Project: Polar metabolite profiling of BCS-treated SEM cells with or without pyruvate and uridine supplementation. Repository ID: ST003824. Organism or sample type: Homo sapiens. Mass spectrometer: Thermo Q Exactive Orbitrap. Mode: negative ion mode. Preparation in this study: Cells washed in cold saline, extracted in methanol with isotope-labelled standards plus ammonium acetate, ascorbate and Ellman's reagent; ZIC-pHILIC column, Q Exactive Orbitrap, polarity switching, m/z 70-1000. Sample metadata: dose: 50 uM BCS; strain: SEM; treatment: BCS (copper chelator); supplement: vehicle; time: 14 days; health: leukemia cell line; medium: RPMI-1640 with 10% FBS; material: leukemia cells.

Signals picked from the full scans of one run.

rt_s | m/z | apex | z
1079 | 162.960 | 6.4e7 | -
1079 | 400.868 | 5.5e7 | 1
1079 | 294.903 | 5.0e7 | -
1079 | 334.896 | 4.9e7 | -
1079 | 188.939 | 4.1e7 | -
1079 | 122.967 | 3.5e7 | -
1079 | 440.860 | 2.4e7 | 1
1079 | 166.957 | 1.1e7 | 1
1079 | 771.747 | 3.7e6 | -
1079 | 652.790 | 2.3e6 | 1
1079 | 206.950 | 2.1e6 | -
1079 | 368.384 | 1.5e6 | 1
1080 | 347.886 | 1.8e7 | 1
1080 | 665.780 | 4.3e6 | -
1080 | 100.985 | 1.1e7 | 1
1080 | 930.693 | 5.7e6 | 1
1080 | 145.983 | 2.4e6 | -
1080 | 140.978 | 2.3e6 | -
1080 | 184.968 | 1.8e6 | -
1080 | 877.712 | 1.7e6 | 1
1080 | 579.811 | 1.5e6 | -
1081 | 559.815 | 3.9e6 | -
1081 | 295.907 | 1.7e6 | -
1082 | 506.831 | 1.5e7 | 1
1082 | 268.924 | 1.4e7 | 1
1082 | 546.823 | 9.6e6 | -
1082 | 632.795 | 3.9e6 | -
1082 | 685.778 | 3.5e6 | 1
1082 | 94.980 | 2.8e6 | -
1082 | 844.727 | 2.3e6 | 1
1082 | 229.935 | 1.8e6 | -
1082 | 897.708 | 1.7e6 | 1
1082 | 453.850 | 1.5e6 | -
1083 | 367.882 | 1.7e7 | 1
1083 | 612.799 | 1.5e7 | -
1083 | 824.728 | 1.2e7 | 1
1083 | 718.763 | 7.7e6 | 1
1083 | 738.759 | 3.9e6 | -
1083 | 416.899 | 2.1e6 | -
1083 | 312.914 | 2.0e6 | -
1083 | 348.387 | 1.9e6 | -
1083 | 335.899 | 1.8e6 | -
1083 | 401.369 | 1.5e6 | 1
1083 | 80.012 | 1.4e6 | -
1084 | 791.743 | 2.8e6 | 1
1086 | 314.900 | 1.6e6 | -
1104 | 416.842 | 1.8e6 | 1
1105 | 350.870 | 2.0e6 | 1
1105 | 310.877 | 2.8e6 | 1
1107 | 244.905 | 4.2e6 | 1
1108 | 204.913 | 5.7e6 | 1
1108 | 178.934 | 1.8e6 | -
1110 | 326.851 | 1.6e6 | 1
1111 | 260.879 | 2.3e6 | 1
1111 | 138.941 | 3.3e6 | -
1111 | 182.931 | 1.7e6 | 1
1113 | 220.887 | 5.2e6 | 1
1116 | 276.853 | 1.8e6 | 1
1119 | 116.959 | 6.5e6 | 1
1119 | 160.949 | 2.0e6 | -
1119 | 198.905 | 1.5e6 | 1
1119 | 95.986 | 1.5e6 | 1
1120 | 236.861 | 4.2e6 | 1
1120 | 72.970 | 2.0e6 | -
1120 | 154.915 | 1.4e6 | -
1125 | 91.022 | 1.6e6 | -
1134 | 91.022 | 1.5e6 | -
1149 | 162.960 | 2.0e6 | -
1150 | 91.022 | 1.6e6 | -
1169 | 94.980 | 1.9e6 | -
1178 | 91.022 | 1.5e6 | -
